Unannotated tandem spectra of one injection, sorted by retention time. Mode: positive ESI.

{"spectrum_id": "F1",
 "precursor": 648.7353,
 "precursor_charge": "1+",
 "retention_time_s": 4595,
 "data": {"647.725": 0.46, "648.457": 0.01, "648.498": 0.01, "648.544": 0.01, "648.735": 1.00, "648.906": 0.01, "648.951": 0.01, "649.001": 0.01, "649.050": 0.01, "649.100": 0.01}}

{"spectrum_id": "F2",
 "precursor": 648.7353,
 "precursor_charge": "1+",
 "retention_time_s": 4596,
 "data": {"630.732": 1.00}}

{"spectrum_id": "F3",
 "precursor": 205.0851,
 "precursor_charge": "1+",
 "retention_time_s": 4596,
 "data": {"59.078": 0.06, "105.129": 0.06, "111.014": 0.04, "131.122": 0.05, "131.995": 0.02, "135.144": 0.12, "136.993": 0.02, "143.140": 0.05, "144.185": 0.08, "147.120": 0.11, "148.090": 0.03, "149.032": 1.00, "161.183": 0.04, "163.094": 0.44, "163.956": 0.03, "169.193": 0.04, "176.132": 0.10, "177.159": 0.03, "187.187": 0.22, "188.128": 0.13, "195.039": 0.03}}

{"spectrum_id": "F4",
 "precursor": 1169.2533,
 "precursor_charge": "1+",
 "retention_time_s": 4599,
 "data": {"566.584": 0.05, "614.974": 0.05, "633.942": 0.04, "744.847": 0.04, "760.963": 0.04, "866.038": 0.05, "899.757": 0.04, "1042.485": 0.04, "1053.261": 0.03, "1055.369": 0.04, "1083.181": 0.04, "1084.405": 0.07, "1085.248": 0.04, "1106.433": 0.05, "1107.331": 0.05, "1108.293": 0.06, "1109.397": 0.25, "1110.326": 0.14, "1111.438": 0.06, "1113.257": 0.16, "1122.425": 0.49, "1133.295": 0.05, "1134.552": 0.06, "1137.527": 0.04, "1141.543": 0.05, "1142.729": 0.05, "1151.436": 1.00, "1152.361": 0.20}}

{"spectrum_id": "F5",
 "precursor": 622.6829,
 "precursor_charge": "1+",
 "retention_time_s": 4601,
 "data": {"267.279": 0.05, "298.365": 0.03, "300.375": 0.08, "576.807": 0.04, "604.805": 1.00, "605.881": 0.03}}

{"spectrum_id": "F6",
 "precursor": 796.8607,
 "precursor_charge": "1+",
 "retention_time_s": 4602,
 "data": {"665.735": 0.01, "796.861": 1.00}}

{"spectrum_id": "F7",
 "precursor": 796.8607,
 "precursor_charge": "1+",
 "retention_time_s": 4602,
 "data": {"523.625": 0.07, "664.883": 0.15, "665.890": 1.00, "778.884": 0.03, "779.900": 0.04}}

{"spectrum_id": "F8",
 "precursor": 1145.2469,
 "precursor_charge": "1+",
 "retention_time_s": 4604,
 "data": {"516.547": 0.08, "548.873": 0.08, "598.681": 0.06, "607.817": 0.07, "608.824": 0.07, "768.934": 0.06, "776.971": 0.06, "876.114": 0.06, "885.038": 0.06, "893.795": 0.12, "900.869": 0.07, "977.257": 0.06, "1023.814": 0.06, "1034.037": 0.06, "1048.386": 0.07, "1061.324": 0.10, "1087.464": 0.13, "1089.210": 0.26, "1090.195": 0.41, "1103.042": 0.06, "1106.594": 0.06, "1107.582": 0.07, "1109.526": 0.09, "1120.657": 0.06, "1127.368": 1.00, "1128.278": 0.21, "1129.588": 0.06, "1143.128": 0.17}}

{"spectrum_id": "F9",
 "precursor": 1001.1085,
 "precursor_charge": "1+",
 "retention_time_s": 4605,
 "data": {"688.946": 0.04, "775.702": 0.03, "816.259": 0.03, "819.350": 0.04, "888.215": 0.04, "901.146": 0.04, "903.203": 0.05, "911.121": 0.03, "913.315": 0.04, "928.915": 0.04, "939.276": 0.04, "941.272": 0.06, "942.057": 0.06, "942.977": 0.07, "944.703": 0.03, "945.327": 0.04, "955.337": 0.05, "958.109": 0.06, "965.430": 0.04, "966.281": 0.05, "969.444": 0.04, "971.243": 0.11, "973.668": 0.03, "982.624": 0.19, "983.255": 1.00, "984.277": 0.58, "985.154": 0.06, "991.798": 0.04}}

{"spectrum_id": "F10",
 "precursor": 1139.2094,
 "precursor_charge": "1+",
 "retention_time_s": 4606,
 "data": {"716.122": 0.03, "776.271": 0.03, "844.356": 0.03, "869.977": 0.02, "881.263": 0.04, "890.205": 0.03, "906.050": 0.03, "911.124": 0.03, "953.320": 0.03, "974.319": 0.03, "1036.447": 0.03, "1042.529": 0.04, "1064.177": 0.05, "1067.547": 0.03, "1068.671": 0.04, "1080.480": 0.03, "1082.464": 0.03, "1083.278": 0.07, "1084.308": 0.30, "1085.480": 0.03, "1093.314": 0.04, "1104.296": 0.07, "1105.508": 0.13, "1108.805": 0.03, "1112.506": 0.10, "1122.338": 1.00, "1123.369": 0.13, "1124.128": 0.03}}

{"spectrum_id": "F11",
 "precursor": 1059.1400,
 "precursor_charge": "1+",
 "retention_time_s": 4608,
 "data": {"184.073": 1.00, "201.126": 0.06, "279.289": 0.04, "425.926": 0.04, "473.690": 0.03, "526.111": 0.04, "531.339": 0.04, "598.149": 0.04, "743.882": 0.03, "800.486": 0.03, "826.710": 0.03, "918.454": 0.04, "1059.141": 0.43}}

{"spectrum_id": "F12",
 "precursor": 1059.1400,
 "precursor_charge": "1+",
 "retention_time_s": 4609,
 "data": {"876.255": 0.02, "945.934": 0.01, "960.312": 0.01, "991.578": 0.01, "998.944": 0.02, "1001.118": 0.01, "1004.143": 0.01, "1024.269": 0.03, "1029.196": 0.02, "1040.527": 0.04, "1041.465": 0.16, "1042.288": 1.00, "1043.065": 0.02}}

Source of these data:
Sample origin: Homo sapiens
Mass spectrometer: LTQ Orbitrap Velos
Preparation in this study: MPLEx chloroform/methanol extraction of cell monolayers; lipid (organic) phase analysed by LC-MS/MS on an LTQ Orbitrap Velos, positive mode, HSS T3 column.
Study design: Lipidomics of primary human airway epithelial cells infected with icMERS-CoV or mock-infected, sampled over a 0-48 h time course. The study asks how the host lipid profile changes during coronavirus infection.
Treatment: mock infection
Time: 0 h
Method: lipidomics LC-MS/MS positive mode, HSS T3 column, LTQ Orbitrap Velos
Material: primary human airway epithelial cells
Title: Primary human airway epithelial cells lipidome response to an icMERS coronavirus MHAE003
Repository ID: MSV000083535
